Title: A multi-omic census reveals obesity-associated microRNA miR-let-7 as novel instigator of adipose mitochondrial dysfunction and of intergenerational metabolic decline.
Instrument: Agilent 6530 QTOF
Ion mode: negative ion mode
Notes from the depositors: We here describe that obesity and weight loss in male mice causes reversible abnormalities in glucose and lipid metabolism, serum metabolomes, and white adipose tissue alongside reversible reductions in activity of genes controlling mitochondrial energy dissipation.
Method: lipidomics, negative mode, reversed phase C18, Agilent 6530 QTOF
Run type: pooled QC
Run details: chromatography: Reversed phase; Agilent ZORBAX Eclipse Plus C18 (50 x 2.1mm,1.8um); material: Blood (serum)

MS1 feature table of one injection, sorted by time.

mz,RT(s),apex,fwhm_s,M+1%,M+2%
142.116,791,1.3e3,4,-,-
365.030,791,2.4e3,5,-,-
446.202,791,1.6e3,86,-,-
341.112,791,1.4e3,4,-,-
359.183,791,1.1e3,9,-,-
203.031,792,2.0e3,45,-,-
169.063,792,1.1e3,5,-,-
529.008,792,2.1e3,7,37,67
695.011,792,1.9e3,17,-,-
421.154,792,1.2e3,9,-,-
286.185,792,1.1e3,2,-,-
128.034,792,1.1e3,50,-,-
554.009,793,2.3e3,91,-,-
551.286,793,1.3e3,5,-,-
241.091,793,1.2e3,4,-,-
650.991,793,1.2e3,8,-,-
718.017,793,1.5e3,59,-,-
560.991,794,1.4e3,72,-,-
456.999,794,1.5e3,4,-,-
896.993,794,1.4e3,82,-,-
138.020,794,1.2e3,15,-,-
471.029,795,2.2e3,6,-,-
814.987,795,1.3e3,4,-,-
353.204,795,1.1e3,3,-,-
467.006,795,1.1e3,19,-,-
666.957,795,1.1e3,30,-,-
325.182,796,1.4e3,19,-,-
1012.985,796,1.3e3,27,-,-
415.305,796,1.2e3,60,-,-
447.018,796,3.3e3,20,-,-
283.032,796,3.1e3,30,-,-
472.003,796,2.6e3,6,-,-
101.019,796,1.9e3,4,-,-
226.980,796,1.7e3,31,-,-
531.008,796,1.2e3,5,-,-
159.076,797,2.7e3,8,-,-
456.997,797,1.6e3,23,-,-
930.985,797,1.4e3,5,-,-
327.113,797,1.2e3,4,-,-
385.001,797,1.1e3,12,-,-
212.098,798,1.6e3,31,-,-
181.068,798,1.5e3,7,-,-
102.934,798,1.3e3,21,-,-
657.003,798,1.2e3,5,-,-
410.313,798,1.2e3,101,-,-
382.137,798,1.1e3,5,-,-
155.079,798,1.1e3,11,-,-
423.123,799,1.1e3,4,-,-
240.097,799,2.8e3,127,-,-
341.108,799,1.8e3,50,-,-
373.197,799,1.2e3,3,-,-
363.135,799,1.1e3,10,-,-
611.007,800,2.3e3,33,-,-
656.884,800,2.3e3,12,-,-
227.200,800,1.6e3,27,-,-
1064.810,800,1.3e3,17,-,-
270.087,800,1.2e3,8,-,-
792.858,801,2.5e3,5,-,-
358.995,801,2.2e3,51,-,-
233.029,801,1.9e3,36,-,-
384.934,801,1.8e3,22,-,-
928.833,801,1.5e3,12,-,-
447.015,801,3.3e3,6,-,-
179.060,801,1.4e3,24,-,-
220.999,801,1.3e3,4,-,-
327.110,801,1.3e3,18,-,-
142.115,801,1.3e3,3,-,-
620.025,801,1.2e3,16,-,-
930.993,801,1.2e3,3,-,-
99.006,801,1.1e3,5,-,-
382.130,801,1.1e3,7,-,-
1648.994,802,1.6e3,14,-,-
827.024,802,1.3e3,41,-,-
198.044,802,1.2e3,6,-,-
718.013,802,1.6e3,11,45,-
1094.986,802,1.3e3,49,-,-
793.000,802,1.2e3,4,-,-
1062.011,802,1.2e3,32,-,-
155.028,803,2.1e3,13,-,-
1080.987,803,1.4e3,64,-,-
930.982,803,1.3e3,3,-,-
663.039,803,1.9e3,18,-,-
374.989,803,1.3e3,4,-,-
359.185,803,1.2e3,37,-,-
520.963,804,2.3e3,13,-,-
337.231,804,1.3e3,13,-,-
1012.990,804,1.3e3,8,-,-
202.033,804,1.4e3,5,-,-
568.992,804,1.3e3,72,-,-
1003.028,804,1.2e3,21,-,-
1038.018,804,1.1e3,20,-,-
364.980,805,3.0e3,3,-,-
529.008,805,2.2e3,5,-,-
522.998,805,1.8e3,33,-,-
301.007,805,1.6e3,20,-,-
325.181,805,1.4e3,8,-,-
745.033,805,1.6e3,16,-,-
217.122,805,1.6e3,8,-,-
146.967,805,1.5e3,24,-,-
449.024,805,1.4e3,4,-,-
